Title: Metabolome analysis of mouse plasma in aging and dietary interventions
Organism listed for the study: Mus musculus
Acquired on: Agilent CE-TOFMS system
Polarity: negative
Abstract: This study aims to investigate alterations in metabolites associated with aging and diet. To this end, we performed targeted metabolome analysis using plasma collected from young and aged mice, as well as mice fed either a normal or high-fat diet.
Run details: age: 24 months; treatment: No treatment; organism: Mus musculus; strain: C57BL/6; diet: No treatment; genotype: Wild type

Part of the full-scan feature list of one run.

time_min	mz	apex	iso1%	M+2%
5.10	62.028	2.5e3	-	-
5.11	180.088	1.5e3	-	-
5.12	60.302	5.6e3	-	-
5.12	92.336	3.2e3	-	-
5.12	106.022	2.1e3	-	-
5.12	96.974	1.5e3	-	-
5.14	92.314	3.2e3	-	-
5.14	120.933	2.5e3	-	-
5.14	61.222	2.3e3	-	-
5.14	61.245	2.2e3	-	-
5.14	61.309	2.0e3	-	-
5.14	65.999	1.6e3	-	-
5.16	92.162	1.0e4	-	-
5.16	194.984	2.3e3	-	-
5.16	118.249	2.0e3	-	-
5.16	118.053	1.8e3	-	-
5.17	120.895	2.5e3	-	-
5.17	118.927	1.7e3	-	-
5.18	120.173	7.0e3	-	-
5.18	134.044	2.6e3	-	-
5.18	137.044	2.2e3	-	-
5.18	61.491	1.8e3	-	-
5.18	118.959	1.8e3	-	-
5.19	60.203	6.4e3	-	-
5.19	120.365	4.7e3	-	-
5.19	61.710	1.5e3	-	-
5.19	92.767	1.5e3	-	-
5.20	118.692	1.7e3	-	-
5.21	58.942	4.4e3	-	-
5.21	61.090	3.1e3	-	-
5.21	123.989	2.3e3	-	-
5.22	120.435	4.4e3	-	-
5.23	120.908	2.5e3	-	-
5.23	194.989	1.9e3	-	-
5.24	60.184	6.8e3	-	-
5.27	60.166	6.9e3	-	-
5.29	58.696	4.2e3	-	-
5.29	118.300	2.1e3	-	-
5.30	60.890	2.6e3	-	-
5.30	61.163	2.5e3	-	-
